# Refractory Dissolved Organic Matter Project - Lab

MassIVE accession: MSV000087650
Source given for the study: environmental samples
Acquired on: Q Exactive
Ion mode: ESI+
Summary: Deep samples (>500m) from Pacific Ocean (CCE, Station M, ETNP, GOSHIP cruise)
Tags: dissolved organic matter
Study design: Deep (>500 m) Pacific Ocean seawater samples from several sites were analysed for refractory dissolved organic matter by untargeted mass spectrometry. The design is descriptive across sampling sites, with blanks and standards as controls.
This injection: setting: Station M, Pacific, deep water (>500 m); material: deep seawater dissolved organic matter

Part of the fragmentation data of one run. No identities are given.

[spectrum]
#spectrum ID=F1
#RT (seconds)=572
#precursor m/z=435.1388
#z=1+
# M/Z	Int.
430.132	17
412.121	30
407.116	100
389.108	27
385.202	6
384.859	4
371.102	4
369.080	13
343.192	6
333.184	6
320.328	4
312.945	6
283.164	4
279.884	4
267.137	4
225.126	5
221.098	4
203.179	6
203.105	5
199.111	4
147.115	5
107.084	6

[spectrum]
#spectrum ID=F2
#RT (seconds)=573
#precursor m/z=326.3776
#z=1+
# M/Z	Int.
326.377	100
266.129	1

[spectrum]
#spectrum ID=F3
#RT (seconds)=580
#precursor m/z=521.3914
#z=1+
# M/Z	Int.
521.385	100
490.061	8
489.261	9
471.407	7
403.242	51
399.921	9
371.219	14
307.292	9
282.011	7
267.012	8
196.012	10
187.110	10
153.090	10
135.041	8
123.080	12

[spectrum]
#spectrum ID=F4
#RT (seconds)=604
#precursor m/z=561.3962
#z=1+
# M/Z	Int.
561.395	100
561.314	10

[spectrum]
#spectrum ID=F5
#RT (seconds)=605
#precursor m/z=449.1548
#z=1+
# M/Z	Int.
444.149	26
426.138	30
421.133	100
408.131	3
403.122	27
383.096	16
365.084	3
133.064	72

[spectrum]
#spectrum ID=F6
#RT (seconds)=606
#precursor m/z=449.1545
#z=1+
# M/Z	Int.
444.149	20
426.138	27
421.133	100
403.121	28
401.109	3
383.096	17
133.064	3

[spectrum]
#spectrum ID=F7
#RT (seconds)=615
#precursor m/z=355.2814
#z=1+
# M/Z	Int.
355.282	100
355.245	24

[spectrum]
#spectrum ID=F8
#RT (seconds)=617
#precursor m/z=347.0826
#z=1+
# M/Z	Int.
347.081	100
335.998	2
329.176	1
328.916	11
315.194	1
305.754	1
265.156	2
255.018	1
251.141	2
237.125	1
210.102	2
209.094	3
123.079	1
95.964	1
89.918	1
88.982	1
87.971	1
84.083	1
74.024	1
70.956	1
65.894	1
57.954	1

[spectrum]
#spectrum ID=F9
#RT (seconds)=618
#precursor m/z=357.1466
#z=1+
# M/Z	Int.
357.146	100
325.215	1
305.017	1
287.007	1
91.057	1

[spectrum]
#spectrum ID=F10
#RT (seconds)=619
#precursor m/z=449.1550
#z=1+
# M/Z	Int.
444.148	9
426.138	14
421.133	100
403.122	33
401.108	3
385.110	4
383.096	15
367.105	3

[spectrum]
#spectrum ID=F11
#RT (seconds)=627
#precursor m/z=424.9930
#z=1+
# M/Z	Int.
424.992	100
382.949	2
369.250	1
365.191	3
328.066	1
317.034	1
310.976	1
274.034	1
247.148	1
175.148	1
86.103	1
67.930	1
62.046	1

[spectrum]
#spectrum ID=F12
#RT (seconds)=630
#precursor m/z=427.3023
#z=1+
# M/Z	Int.
427.301	100
328.064	1
315.121	2
301.141	1
247.147	1
189.015	1
167.104	1

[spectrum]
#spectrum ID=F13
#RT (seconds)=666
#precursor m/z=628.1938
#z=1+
# M/Z	Int.
583.797	79
557.728	100
383.076	77
196.025	81
180.973	79
149.092	71
133.830	78
93.964	68
91.058	84

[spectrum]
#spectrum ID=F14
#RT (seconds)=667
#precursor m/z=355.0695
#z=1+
# M/Z	Int.
304.998	5
303.019	49
299.041	4
286.988	29
285.009	82
268.977	36
127.123	3
114.073	24
109.067	3
91.057	100
73.046	7

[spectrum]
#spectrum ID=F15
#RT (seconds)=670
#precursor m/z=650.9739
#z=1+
# M/Z	Int.
569.054	14
541.058	18
514.984	42
512.986	100
489.124	40
487.129	18
433.064	14
430.110	33
428.114	16
415.088	18
392.313	42
354.934	15
352.934	28
349.193	50
334.170	23
312.033	15
278.901	23
277.122	27
276.904	41
264.152	24
237.090	40
163.110	13

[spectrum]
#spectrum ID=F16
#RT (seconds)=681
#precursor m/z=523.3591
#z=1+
# M/Z	Int.
523.355	100
401.438	1
313.272	4
267.118	2
211.093	13
135.985	1
105.981	1
92.006	1
82.991	1
81.073	1

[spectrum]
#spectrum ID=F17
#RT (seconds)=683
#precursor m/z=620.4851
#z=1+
# M/Z	Int.
620.485	100
572.205	2
534.110	4
506.823	2
452.886	2
383.949	3
376.317	62
343.846	2
316.720	2
314.033	2
267.156	9
252.158	7
241.217	2
227.201	4
192.104	3
189.787	3
152.841	2
152.031	3
89.866	2
65.004	2
62.984	3
58.070	3

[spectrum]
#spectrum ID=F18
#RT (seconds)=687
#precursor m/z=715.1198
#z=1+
# M/Z	Int.
715.119	100
680.691	4
552.049	10
544.681	4
514.316	4
375.375	4
371.162	6
358.924	4
348.951	3
262.133	12
261.124	12
182.840	4
169.974	4
166.149	4
154.906	4
119.029	4
118.065	4

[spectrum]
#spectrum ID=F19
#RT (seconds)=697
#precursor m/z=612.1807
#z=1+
# M/Z	Int.
420.991	20
417.033	10
375.077	18
373.078	11
357.066	100
356.069	41
355.068	61
305.018	10
303.019	14
301.058	35
300.061	16
299.060	37
287.009	15
286.009	10
285.008	21
241.091	26
240.095	18
239.094	59
221.083	10
167.055	30
149.044	10
91.057	46

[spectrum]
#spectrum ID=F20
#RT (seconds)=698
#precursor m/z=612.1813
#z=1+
# M/Z	Int.
420.992	20
375.078	18
373.079	11
357.067	100
356.070	37
355.069	58
346.974	8
305.019	8
303.019	14
301.059	33
300.061	17
299.061	36
287.009	15
286.009	9
285.009	22
241.091	25
240.095	17
239.094	54
221.084	11
167.055	28
149.044	10
91.057	42

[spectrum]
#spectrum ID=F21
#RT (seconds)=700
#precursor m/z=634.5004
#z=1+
# M/Z	Int.
634.499	100
377.320	12
376.317	85
281.171	12
266.172	3

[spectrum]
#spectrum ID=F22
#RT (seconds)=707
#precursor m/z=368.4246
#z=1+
# M/Z	Int.
368.424	100
318.325	1

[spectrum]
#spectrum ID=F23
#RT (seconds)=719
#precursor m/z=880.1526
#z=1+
# M/Z	Int.
670.951	15
554.977	15
536.966	30
535.967	14
534.967	17
480.961	13
478.962	12
462.951	12
420.995	12
418.994	17
359.029	16
301.059	21
300.061	18
299.060	50
241.091	16
240.095	20
239.094	80
225.042	17
221.084	14
167.055	100
149.044	32
91.057	30

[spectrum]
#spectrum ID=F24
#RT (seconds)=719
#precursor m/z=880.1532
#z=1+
# M/Z	Int.
554.976	18
536.967	28
535.969	13
534.968	15
480.962	12
478.965	12
462.949	12
420.991	15
418.995	12
359.029	11
301.057	15
300.060	17
299.061	51
241.092	15
240.096	20
239.094	76
225.042	22
221.083	13
169.052	12
167.055	100
149.044	26
91.057	26

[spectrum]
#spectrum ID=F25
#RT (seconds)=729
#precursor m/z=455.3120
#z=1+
# M/Z	Int.
455.318	100
399.213	1
387.182	3
370.364	1
337.143	2
329.174	10
329.136	3
315.156	18
311.751	1
301.828	1
298.274	1
292.355	1
216.196	3
189.015	2
185.173	4
184.169	7
181.120	2
171.005	3
141.127	5
75.098	1
74.055	1
52.911	1

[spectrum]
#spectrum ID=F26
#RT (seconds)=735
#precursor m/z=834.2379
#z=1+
# M/Z	Int.
373.081	16
361.025	26
360.028	22
359.027	40
357.067	60
356.070	38
355.069	74
346.974	11
344.975	18
301.059	42
300.061	36
299.061	100
285.008	18
268.978	11
241.091	22
240.095	23
239.094	83
225.042	27
221.083	14
167.055	52
149.045	17
91.057	28

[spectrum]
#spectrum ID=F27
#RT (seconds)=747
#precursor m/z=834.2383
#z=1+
# M/Z	Int.
417.037	16
373.083	15
361.025	27
360.027	22
359.027	41
357.067	55
356.069	32
355.068	71
344.977	11
303.022	18
301.057	34
300.061	37
299.061	100
285.008	25
241.091	20
240.095	23
239.094	81
225.042	30
168.056	11
167.055	58
149.044	15
91.057	25

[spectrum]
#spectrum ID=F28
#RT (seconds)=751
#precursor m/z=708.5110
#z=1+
# M/Z	Int.
663.446	5
607.389	38
551.326	100
495.264	95
439.202	8
227.200	10

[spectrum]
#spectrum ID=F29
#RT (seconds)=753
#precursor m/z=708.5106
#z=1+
# M/Z	Int.
607.390	19
551.327	73
495.264	100
439.203	10

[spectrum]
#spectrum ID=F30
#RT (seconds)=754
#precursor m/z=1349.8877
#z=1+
# M/Z	Int.
687.440	53
686.437	100
685.432	51
